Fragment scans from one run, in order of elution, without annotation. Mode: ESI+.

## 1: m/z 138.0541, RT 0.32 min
82.0407 132
92.0244 98
93.0443 49
94.0405 184
110.0348 790
111.0369 60
119.0352 999
120.0209 106
120.0346 86
121.0394 47

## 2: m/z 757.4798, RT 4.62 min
227.1362 124
254.1494 67
260.1985 63
272.1544 90
298.1789 200
367.1968 293
373.2803 76
385.2083 121
386.2141 56
460.3175 80
480.2814 136
498.2932 60
531.3516 48
757.4828 999

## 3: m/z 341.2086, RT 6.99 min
107.0842 314
119.0854 382
129.0697 583
131.0854 999
134.0973 659
141.0741 288
143.0872 416
146.0958 496
155.0805 299
157.1031 670
181.1032 325
183.1176 519
301.2166 601

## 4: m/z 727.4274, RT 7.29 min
365.1786 699
366.1853 173
367.2249 44
381.1815 60
383.1894 999
384.1909 236
385.1936 50
399.1809 51
401.2026 64

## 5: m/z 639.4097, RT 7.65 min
184.0737 72
639.4110 999

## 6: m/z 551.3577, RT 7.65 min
155.0112 35
184.0737 151
242.9966 36
367.3197 202
551.3575 999

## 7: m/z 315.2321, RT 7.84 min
97.9675 784
115.9766 390
123.0128 541
128.9901 403
137.0273 559
141.0219 532
146.9980 371
149.0580 513
151.9969 380
165.0056 399
167.0390 885
169.0530 481
173.0470 376
179.0313 403
181.0572 403
185.0495 999
193.0403 390
197.0483 733
198.0537 367
207.0691 399
215.0562 564
216.0686 545
225.0761 541
228.0661 412
237.0755 412
238.0857 371
243.0890 889
255.0901 889
261.0749 367
277.1126 463
282.1158 605
295.1169 440

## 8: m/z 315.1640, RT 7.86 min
97.9682 46
105.0000 30
107.0842 20
110.9753 26
115.9774 23
119.0185 17
123.0124 39
128.9849 29
133.9954 18
139.0082 19
146.9939 26
148.0043 17
149.0640 21
151.0413 25
155.0383 30
159.0320 20
167.0394 25
173.0501 20
179.0253 17
181.0546 18
183.0704 32
185.0494 60
189.0405 22
195.0725 19
197.0485 39
203.0593 42
207.0681 21
215.0560 43
216.0618 19
217.0734 20
225.0793 64
243.0887 43
255.0907 25
264.1018 18
277.1065 19
315.1634 999

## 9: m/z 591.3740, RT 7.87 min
315.1636 999
316.1661 196
333.1743 345
334.1783 72

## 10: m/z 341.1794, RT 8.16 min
105.0026 21
123.0107 19
129.9958 26
131.0829 18
148.0027 35
153.0234 16
155.0369 19
165.0228 19
166.0237 16
169.0542 19
171.0333 26
175.0436 16
181.0540 23
183.0301 20
184.0424 28
185.0488 23
189.0413 29
193.0499 26
196.0450 15
199.0670 16
201.0424 44
202.0510 53
205.0581 25
211.0580 24
223.0642 22
229.0738 40
241.0775 61
249.1103 17
250.0896 16
251.0902 28
263.0972 16
269.1059 17
341.1790 999

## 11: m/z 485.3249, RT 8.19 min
133.0935 22
317.1792 21
335.1854 24
485.3257 999

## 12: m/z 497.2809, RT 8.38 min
184.0732 110
441.2183 231
442.2203 96
497.2789 999

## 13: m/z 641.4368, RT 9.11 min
641.4360 999
641.9359 756

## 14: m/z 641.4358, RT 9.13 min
184.0721 70
641.4343 999

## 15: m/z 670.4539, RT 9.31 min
184.0727 67
622.0188 62
667.4052 92
668.4120 53
670.4572 999

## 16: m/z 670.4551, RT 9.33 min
667.3984 66
668.4094 34
670.4567 999

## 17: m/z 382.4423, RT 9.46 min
324.3253 44
382.4406 999

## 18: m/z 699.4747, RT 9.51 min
184.0721 133
185.0779 22
697.4852 25
699.4769 999

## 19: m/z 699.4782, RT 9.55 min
117.0905 20
184.0726 162
697.4651 27
699.4793 999

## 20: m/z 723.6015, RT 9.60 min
184.0727 243
185.0757 19
720.5500 22
721.5536 24
723.6030 999

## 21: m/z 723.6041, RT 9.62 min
184.0734 610
185.0760 50
720.5093 59
720.5594 41
721.4625 46
723.6017 999

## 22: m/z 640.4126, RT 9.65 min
184.0766 43
283.2646 40
617.4095 59
617.9048 61
637.3774 33
640.4084 999

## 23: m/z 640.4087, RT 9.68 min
184.0712 47
617.4102 108
617.9072 48
618.4078 59
637.3977 52
640.4084 999

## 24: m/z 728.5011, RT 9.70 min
184.0739 413
339.2881 62
728.4994 999

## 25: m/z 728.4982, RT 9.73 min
184.0734 556
185.0760 51
725.4744 27
726.5040 25
728.4987 999

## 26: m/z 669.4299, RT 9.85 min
184.0727 780
264.2665 64
283.2707 50
646.4247 120
667.4033 134
667.4777 50
669.4319 999

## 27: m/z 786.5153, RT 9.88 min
184.0731 999
185.0773 70
645.4899 172
646.4918 108

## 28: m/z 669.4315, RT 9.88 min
184.0730 479
252.2699 88
264.2681 999
265.2721 143
282.2794 149
311.2959 46
474.4645 51
492.4797 256
493.4905 62
654.5337 71
655.5334 46
667.4023 105
669.4346 330

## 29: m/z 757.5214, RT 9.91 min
184.0728 516
755.4551 47
757.5195 999

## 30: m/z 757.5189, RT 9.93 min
184.0734 313
186.0783 14
389.2534 13
755.4541 58
757.5200 999

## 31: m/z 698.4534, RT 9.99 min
146.9775 20
184.0730 69
264.2675 31
311.2653 22
339.2867 34
514.4582 80
515.4678 42
638.4587 49
639.4538 29
675.4461 44
675.9487 19
695.4799 26
696.4931 26
698.4528 999

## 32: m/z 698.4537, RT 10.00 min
184.0722 149
264.2644 47
311.2544 31
339.2874 81
514.4621 157
515.4645 51
638.4512 172
639.4500 58
675.4475 35
675.9483 39
676.4443 32
696.4874 33
698.4506 999

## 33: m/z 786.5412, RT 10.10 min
184.0730 757
185.0766 65
786.5417 999

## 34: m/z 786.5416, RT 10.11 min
184.0738 596
185.0774 38
786.5411 999

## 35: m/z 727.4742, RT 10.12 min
87.0429 21
184.0724 150
299.2600 29
339.2914 244
340.2914 55
341.3018 19
390.2804 37
475.2847 22
583.4736 83
584.4829 19
585.4856 23
587.5381 37
588.5436 23
704.4706 60
704.9813 36
705.4732 21
725.4780 24
727.4734 999

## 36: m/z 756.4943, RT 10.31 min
157.1221 19
184.0728 315
185.0717 28
417.2415 19
533.3230 19
591.3701 13
733.4911 29
733.9838 28
734.4924 20
753.4332 20
753.5365 28
754.5336 14
756.4938 999

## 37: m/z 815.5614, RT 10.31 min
184.0729 999
185.0774 50
815.5610 685

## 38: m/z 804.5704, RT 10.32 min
115.0762 74
117.0899 187
157.1025 145
157.1249 57
175.1320 83
177.1186 45
184.0727 999
185.0716 65
186.1245 54
233.1751 60
313.1977 82
325.2717 42
331.2075 47
389.2524 183
447.2946 169
448.2937 45
503.3160 44
505.3350 141
563.3777 133
621.4144 127
622.4219 48
679.4679 110
737.5019 70
795.5411 81
801.5242 41

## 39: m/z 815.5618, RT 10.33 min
184.0732 999
185.0747 68
815.5623 919

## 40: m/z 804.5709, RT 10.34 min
115.0752 63
117.0900 126
157.1173 79
175.1315 94
184.0734 999
185.0761 41
186.1257 61
233.1762 52
313.1922 40
331.2079 42
389.2484 122
447.2919 108
448.2979 65
505.3354 156
563.3773 129
621.4171 142
622.4211 43
679.4672 98
737.4971 53
738.5082 44
795.5500 51

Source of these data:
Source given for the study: food metagenome
Acquired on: maXis
Material: herring 22
Method: dilution 5x
Data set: GFOP - subsets - Qemistree
Tags: food, global foodomics
